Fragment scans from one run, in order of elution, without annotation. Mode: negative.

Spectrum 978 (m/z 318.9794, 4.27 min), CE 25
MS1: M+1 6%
318.980; 3367
202.886; 252
202.114; 429
202.108; 478
202.101; 963
202.079; 10000
202.039; 273
168.989; 4531
118.992; 1792

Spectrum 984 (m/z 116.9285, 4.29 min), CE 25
116.928; 10000
99.925; 5356
99.008; 170
73.029; 1129

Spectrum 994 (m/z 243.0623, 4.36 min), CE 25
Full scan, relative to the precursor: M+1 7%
243.062; 395
202.888; 225
202.113; 331
202.107; 381
202.101; 975
202.079; 10000
202.050; 857
127.051; 554

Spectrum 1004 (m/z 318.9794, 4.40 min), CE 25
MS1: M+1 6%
318.980; 3230
202.114; 429
202.108; 415
202.101; 1061
202.079; 10000
168.989; 4377
118.992; 1780

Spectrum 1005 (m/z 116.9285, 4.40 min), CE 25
116.928; 10000
99.925; 4673
73.029; 1053

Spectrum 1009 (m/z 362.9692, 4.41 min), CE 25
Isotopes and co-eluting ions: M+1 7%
318.980; 770
202.890; 296
202.114; 308
202.107; 437
202.101; 1120
202.079; 10000
168.989; 1013
118.992; 340

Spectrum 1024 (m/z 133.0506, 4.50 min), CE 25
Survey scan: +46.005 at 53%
133.050; 10000
115.920; 2893
80.533; 1907
75.009; 2343
72.794; 1957
67.415; 1758
64.256; 1598
62.165; 1620
60.725; 1899
58.817; 1520

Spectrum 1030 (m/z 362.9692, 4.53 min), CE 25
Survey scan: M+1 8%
318.980; 1562
202.114; 292
202.108; 292
202.101; 972
202.079; 10000
202.050; 845
202.038; 330
168.989; 1971
118.992; 543

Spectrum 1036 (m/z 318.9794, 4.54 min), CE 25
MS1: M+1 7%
318.980; 3259
202.108; 439
202.101; 891
202.079; 10000
202.043; 627
168.989; 4644
118.992; 1709

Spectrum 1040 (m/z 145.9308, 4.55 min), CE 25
102.056; 4875
101.060; 7031
101.024; 10000
100.933; 5288
99.989; 4111
99.926; 6143
97.927; 4419

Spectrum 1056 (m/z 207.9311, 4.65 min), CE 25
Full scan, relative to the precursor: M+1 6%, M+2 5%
202.107; 447
202.101; 968
202.079; 10000
202.050; 703
145.931; 274
101.941; 264

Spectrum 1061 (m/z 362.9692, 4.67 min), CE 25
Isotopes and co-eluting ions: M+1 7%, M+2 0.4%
318.980; 1400
202.888; 302
202.114; 276
202.108; 274
202.101; 981
202.079; 10000
168.989; 1724
118.992; 585

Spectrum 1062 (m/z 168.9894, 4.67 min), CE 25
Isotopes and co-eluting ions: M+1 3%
168.989; 10000
108.105; 309
103.875; 333
92.994; 314

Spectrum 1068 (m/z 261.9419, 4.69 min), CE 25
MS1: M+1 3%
216.944; 349
202.108; 337
202.101; 1060
202.079; 10000
202.031; 335
191.882; 212
172.954; 569
117.936; 248

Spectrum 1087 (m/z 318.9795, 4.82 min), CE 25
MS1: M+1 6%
318.980; 3806
202.887; 233
202.114; 234
202.107; 544
202.101; 1113
202.079; 10000
202.050; 496
202.045; 409
168.989; 4771
118.992; 1868

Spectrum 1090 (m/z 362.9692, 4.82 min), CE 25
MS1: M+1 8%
318.980; 1213
202.888; 280
202.114; 237
202.101; 1030
202.079; 10000
202.050; 790
168.989; 1743
118.992; 478

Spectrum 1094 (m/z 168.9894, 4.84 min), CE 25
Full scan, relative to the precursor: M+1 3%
168.989; 10000
75.059; 401
66.050; 465
65.993; 380

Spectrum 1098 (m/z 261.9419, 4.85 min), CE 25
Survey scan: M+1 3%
216.944; 454
202.114; 259
202.101; 1019
202.079; 10000
173.871; 332
172.954; 426
117.936; 299

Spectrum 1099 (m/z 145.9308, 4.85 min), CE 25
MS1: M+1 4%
142.087; 5269
101.061; 10000
83.050; 7959
52.944; 4883

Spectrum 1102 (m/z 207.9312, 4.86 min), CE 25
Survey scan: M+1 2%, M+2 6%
202.101; 1024
202.079; 10000
150.940; 215
145.931; 264
101.941; 393

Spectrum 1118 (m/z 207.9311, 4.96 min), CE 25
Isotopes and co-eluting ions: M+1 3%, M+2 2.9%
202.889; 325
202.101; 1009
202.079; 10000
202.044; 529
150.941; 309
150.935; 215
145.931; 343
101.941; 493

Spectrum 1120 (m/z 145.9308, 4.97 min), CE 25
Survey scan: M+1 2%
124.152; 4163
101.060; 10000
100.933; 4521
83.050; 6470
75.037; 4194
64.906; 3469

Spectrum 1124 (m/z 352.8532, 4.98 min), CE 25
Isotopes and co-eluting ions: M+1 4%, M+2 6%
202.886; 213
202.107; 524
202.101; 988
202.079; 10000
202.050; 588
202.044; 475
174.879; 221
150.939; 224
146.938; 416
102.948; 264

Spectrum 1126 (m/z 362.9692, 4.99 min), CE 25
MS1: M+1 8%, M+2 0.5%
319.984; 203
318.980; 1461
202.888; 318
202.107; 511
202.101; 1041
202.079; 10000
201.071; 245
168.989; 1553
118.992; 613

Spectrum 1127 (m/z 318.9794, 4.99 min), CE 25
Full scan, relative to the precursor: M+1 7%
318.980; 3455
202.887; 441
202.107; 571
202.101; 1119
202.079; 10000
168.989; 3975
150.938; 212
118.992; 1674

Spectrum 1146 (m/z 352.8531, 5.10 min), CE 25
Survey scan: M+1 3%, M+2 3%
202.107; 396
202.101; 1071
202.079; 10000
174.879; 204
146.939; 295
102.949; 270

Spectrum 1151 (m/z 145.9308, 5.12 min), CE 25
109.041; 3916
101.061; 5210
100.933; 5996
83.050; 10000
78.953; 4233
73.979; 4390

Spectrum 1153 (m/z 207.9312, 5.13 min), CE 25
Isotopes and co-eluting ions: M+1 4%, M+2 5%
202.107; 503
202.101; 1114
202.079; 10000
202.044; 605
145.931; 375
101.941; 526

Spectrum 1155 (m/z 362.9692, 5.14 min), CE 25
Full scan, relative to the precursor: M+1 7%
318.980; 1368
202.887; 318
202.107; 378
202.101; 1104
202.079; 10000
202.038; 360
168.989; 1436
118.992; 500

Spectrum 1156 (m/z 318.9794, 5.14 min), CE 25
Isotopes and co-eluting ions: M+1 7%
318.980; 3528
202.888; 444
202.113; 240
202.107; 458
202.101; 1102
202.079; 10000
168.989; 3752
118.992; 1711

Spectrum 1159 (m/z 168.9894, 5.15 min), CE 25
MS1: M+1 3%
168.989; 10000
111.017; 441
95.495; 409
54.727; 487
54.366; 438

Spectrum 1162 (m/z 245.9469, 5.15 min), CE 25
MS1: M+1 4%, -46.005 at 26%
202.888; 361
202.113; 379
202.107; 371
202.101; 1039
202.079; 10000
202.050; 806
157.967; 232

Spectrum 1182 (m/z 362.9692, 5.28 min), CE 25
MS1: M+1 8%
318.980; 1504
202.887; 307
202.120; 227
202.108; 481
202.101; 1078
202.079; 10000
202.044; 552
168.989; 1769
118.992; 406

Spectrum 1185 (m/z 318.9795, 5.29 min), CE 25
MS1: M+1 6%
318.980; 3191
202.888; 267
202.107; 403
202.101; 967
202.079; 10000
202.050; 759
202.045; 645
201.071; 200
168.989; 4377
118.992; 1625

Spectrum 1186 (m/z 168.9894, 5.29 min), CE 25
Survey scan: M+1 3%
168.989; 10000
95.939; 336
84.036; 332
70.104; 323
62.074; 302
58.955; 341
53.939; 338

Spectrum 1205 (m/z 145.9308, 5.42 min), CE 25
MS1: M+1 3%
101.061; 10000
100.933; 7124
83.050; 9033

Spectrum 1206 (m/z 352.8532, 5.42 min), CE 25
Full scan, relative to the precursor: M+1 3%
218.869; 343
202.887; 305
202.114; 401
202.107; 352
202.101; 1055
202.079; 10000
202.050; 717
174.879; 319
146.938; 548
102.948; 312

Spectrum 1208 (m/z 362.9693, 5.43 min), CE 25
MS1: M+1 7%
318.980; 1597
202.113; 304
202.107; 438
202.101; 968
202.079; 10000
202.050; 578
168.989; 1538
118.992; 600

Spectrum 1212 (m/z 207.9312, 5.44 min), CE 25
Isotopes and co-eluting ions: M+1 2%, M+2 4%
202.886; 311
202.113; 309
202.108; 420
202.101; 961
202.079; 10000
202.050; 857
145.931; 450
101.941; 740
73.946; 206

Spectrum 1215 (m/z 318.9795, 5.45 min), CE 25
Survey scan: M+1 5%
318.980; 2817
202.888; 232
202.114; 252
202.101; 1049
202.079; 10000
168.989; 4456
118.992; 1964

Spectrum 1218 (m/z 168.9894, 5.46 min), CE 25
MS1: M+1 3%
168.989; 10000
162.089; 391
154.897; 386
135.070; 385
99.036; 474
92.082; 406

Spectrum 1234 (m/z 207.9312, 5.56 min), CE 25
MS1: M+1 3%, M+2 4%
202.887; 360
202.113; 240
202.107; 479
202.101; 1043
202.079; 10000
145.930; 419
101.941; 580

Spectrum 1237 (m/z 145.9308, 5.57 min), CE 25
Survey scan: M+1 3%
101.060; 10000
87.008; 8530
84.095; 5933
83.050; 8101
65.940; 6240

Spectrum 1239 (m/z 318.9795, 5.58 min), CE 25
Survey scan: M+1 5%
318.980; 3062
202.888; 312
202.120; 253
202.101; 839
202.079; 10000
202.050; 801
202.044; 578
168.989; 4534
118.992; 2007

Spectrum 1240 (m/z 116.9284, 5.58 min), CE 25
116.928; 10000
99.925; 5474
99.008; 199
73.029; 1304

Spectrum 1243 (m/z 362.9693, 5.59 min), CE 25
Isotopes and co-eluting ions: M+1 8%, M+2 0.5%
318.980; 1537
202.107; 411
202.101; 1001
202.079; 10000
202.044; 493
168.989; 1741
118.992; 583

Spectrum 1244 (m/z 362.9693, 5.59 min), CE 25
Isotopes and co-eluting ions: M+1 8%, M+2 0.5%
318.980; 1227
202.107; 418
202.101; 1133
202.079; 10000
202.050; 736
168.989; 1122
118.992; 376

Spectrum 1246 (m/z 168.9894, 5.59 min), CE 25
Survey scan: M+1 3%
168.989; 10000
107.567; 319
93.798; 366
81.701; 304
65.672; 310
64.253; 324
63.270; 350
58.537; 343

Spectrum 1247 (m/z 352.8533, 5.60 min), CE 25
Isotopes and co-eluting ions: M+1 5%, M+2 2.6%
218.869; 273
202.108; 442
202.101; 925
202.079; 10000
174.879; 284
146.938; 536
102.948; 324

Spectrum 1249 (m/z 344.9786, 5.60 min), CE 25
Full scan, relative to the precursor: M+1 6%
202.888; 236
202.107; 443
202.101; 1085
202.079; 10000

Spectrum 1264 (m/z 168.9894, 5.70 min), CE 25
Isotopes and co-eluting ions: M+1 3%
168.989; 10000
156.531; 389
105.497; 370
104.679; 354
98.851; 370
86.649; 375
79.230; 382
70.693; 331

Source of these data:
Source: Homo sapiens
Instrument: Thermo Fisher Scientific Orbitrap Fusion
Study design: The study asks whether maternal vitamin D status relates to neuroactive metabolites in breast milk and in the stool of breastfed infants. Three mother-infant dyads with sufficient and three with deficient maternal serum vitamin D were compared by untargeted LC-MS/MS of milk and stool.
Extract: methanol
Material: infant stool
Clinical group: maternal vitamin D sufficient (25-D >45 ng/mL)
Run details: vitamin d status: High; chromatography: Reversed phase; Phenomenex Luna C18 (100 mm x 1 mm, 3-micron, 100 angstrom Pore)
Project: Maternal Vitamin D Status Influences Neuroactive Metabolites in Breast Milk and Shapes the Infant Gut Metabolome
